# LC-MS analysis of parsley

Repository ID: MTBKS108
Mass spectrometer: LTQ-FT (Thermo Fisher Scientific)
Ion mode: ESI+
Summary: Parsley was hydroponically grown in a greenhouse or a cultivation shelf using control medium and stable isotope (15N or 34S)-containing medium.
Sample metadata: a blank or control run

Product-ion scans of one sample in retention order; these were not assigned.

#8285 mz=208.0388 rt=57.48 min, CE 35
146.172 6
151.092 6
152.061 7
166.909 100
184.987 28
190.146 4

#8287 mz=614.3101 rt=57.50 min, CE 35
192.901 12
300.971 10
321.915 21
331.091 14
385.201 12
429.084 40
459.279 29
487.541 6
494.433 21
499.715 7
513.586 32
539.814 28
540.664 20
568.209 100
568.884 42
570.939 55
571.820 38
572.671 48
577.615 39
578.320 40
585.215 29
587.932 12
592.180 23
594.391 65
595.534 38
596.189 50
597.059 86
604.761 48

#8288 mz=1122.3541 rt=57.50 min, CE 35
666.122 6
666.889 4
678.410 6
758.034 4
766.129 3
767.164 7
778.105 26
778.999 6
790.451 6
858.084 6
878.073 11
890.108 19
990.140 100
991.149 9

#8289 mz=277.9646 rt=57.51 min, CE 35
146.987 4
148.893 3
174.892 5
204.987 4
207.217 11
219.163 38
221.132 4
228.267 4
231.133 24
235.178 100
236.144 26
237.014 78
259.076 24
260.267 32
268.155 7

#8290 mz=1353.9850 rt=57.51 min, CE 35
1286.304 54
1313.196 42
1335.754 100

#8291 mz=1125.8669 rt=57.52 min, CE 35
816.951 36
998.312 33
1073.017 100
1081.096 71
1107.564 35
1118.062 46

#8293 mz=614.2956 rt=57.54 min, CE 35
289.325 33
330.280 12
389.905 50
399.443 20
413.460 18
426.806 8
462.980 17
483.894 17
494.968 19
501.914 7
508.065 10
512.214 23
535.679 15
554.110 27
554.954 5
558.952 9
562.241 9
567.959 100
568.768 20
569.703 6
571.664 15
573.074 14
573.906 5
576.199 24
585.605 13
589.045 27
590.637 54
594.349 13
595.779 31
596.727 72
600.404 28
602.570 6
605.236 38
606.305 9

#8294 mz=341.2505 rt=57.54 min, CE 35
247.296 6
323.225 100

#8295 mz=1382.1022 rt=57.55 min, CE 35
954.718 100

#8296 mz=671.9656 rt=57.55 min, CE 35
364.176 6
403.929 10
443.136 10
545.333 18
551.039 10
557.330 12
567.285 29
576.668 8
601.757 7
625.412 49
634.936 18
635.912 6
642.012 30
648.659 65
652.336 8
653.226 82
654.105 12
657.568 45
662.582 100

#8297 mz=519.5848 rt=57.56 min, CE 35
231.061 9
282.826 9
339.239 6
363.430 15
369.886 13
383.360 7
387.159 12
415.278 3
419.126 5
421.274 10
422.465 4
429.112 14
431.178 17
432.284 11
447.515 20
457.204 7
461.450 11
474.513 12
475.499 19
476.214 8
478.817 9
483.289 30
483.965 14
488.887 31
492.427 6
495.934 23
499.988 23
501.314 100
502.499 64
505.192 11
509.978 39
517.982 12

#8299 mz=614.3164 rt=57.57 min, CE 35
237.284 9
271.135 13
297.245 11
300.798 5
310.917 13
328.178 13
349.171 21
355.963 19
365.982 21
370.304 7
400.861 45
403.005 9
443.218 13
463.492 11
485.050 38
494.596 28
523.413 9
542.134 8
548.854 32
555.780 24
567.848 29
571.373 47
573.020 25
579.192 22
580.017 68
585.964 24
586.745 75
588.702 26
595.279 19
596.063 100
597.573 49
599.134 37
606.324 16
612.778 27

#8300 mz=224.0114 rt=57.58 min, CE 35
152.078 5
182.943 100
200.867 10
203.233 3
205.107 4
206.218 7
207.095 15
208.160 14

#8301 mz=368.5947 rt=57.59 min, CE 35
126.935 4
172.122 3
176.211 6
213.231 4
255.996 6
277.078 4
288.952 4
295.208 11
308.359 4
309.222 3
322.995 10
323.902 4
325.851 6
327.076 36
327.913 6
333.087 11
337.233 11
339.781 8
350.345 100
351.280 38
356.988 4
359.756 5

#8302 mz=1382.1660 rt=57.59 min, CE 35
1232.031 100
1235.215 47

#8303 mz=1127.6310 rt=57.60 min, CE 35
942.060 49
1064.340 82
1066.573 96
1078.495 83
1089.767 53
1091.347 100
1121.449 85

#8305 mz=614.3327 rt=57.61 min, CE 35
213.100 4
331.205 8
343.937 20
436.411 6
447.161 12
495.430 16
498.255 7
499.035 20
540.779 5
552.286 41
555.555 7
566.367 6
567.911 25
578.225 49
585.761 10
587.926 7
590.016 9
592.129 17
594.365 12
595.146 25
596.115 100
597.004 12
598.057 10
600.311 72

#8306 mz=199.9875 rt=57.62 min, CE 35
158.939 100

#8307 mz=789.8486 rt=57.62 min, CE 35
365.862 11
609.770 22
694.617 14
728.118 11
734.841 16
743.855 49
745.296 20
745.953 41
747.201 56
757.490 62
761.565 86
766.887 100
769.566 35
772.030 80

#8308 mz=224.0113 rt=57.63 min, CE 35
165.041 4
182.969 100
200.797 6
205.993 3
207.102 17
208.090 15

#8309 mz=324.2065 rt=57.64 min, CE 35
213.267 3
268.185 66
269.225 100
307.235 10

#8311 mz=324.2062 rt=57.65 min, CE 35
212.121 4
268.122 100

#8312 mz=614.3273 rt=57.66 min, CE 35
184.878 18
225.973 18
227.036 9
283.219 20
323.798 13
347.921 10
382.722 13
388.834 25
395.122 35
411.112 37
432.329 52
441.377 31
452.510 12
482.894 16
532.099 14
542.931 15
555.855 84
567.907 64
570.124 73
572.706 20
578.276 55
579.202 100
583.690 92
586.736 12
587.619 27
590.711 88
594.904 19
596.138 75
597.087 69

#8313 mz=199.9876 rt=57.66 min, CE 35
158.885 100

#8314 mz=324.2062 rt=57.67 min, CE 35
268.166 70
269.174 100
307.113 6

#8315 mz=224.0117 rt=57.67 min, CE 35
152.098 4
181.936 3
182.975 100
196.045 3
200.826 8
207.069 27
208.113 25

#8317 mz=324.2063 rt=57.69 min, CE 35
268.173 100

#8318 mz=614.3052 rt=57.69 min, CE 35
227.091 8
260.117 9
323.327 5
344.233 5
381.211 4
443.083 4
452.203 3
462.959 4
482.394 6
485.746 9
499.487 12
504.117 5
516.838 8
518.295 5
550.600 5
553.583 5
567.007 20
567.643 23
581.324 10
583.389 11
588.610 19
595.168 15
596.103 100
605.947 21
610.071 4

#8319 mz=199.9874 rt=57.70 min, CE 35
158.880 100

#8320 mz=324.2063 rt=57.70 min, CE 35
212.123 3
268.140 51
269.157 100
307.221 9
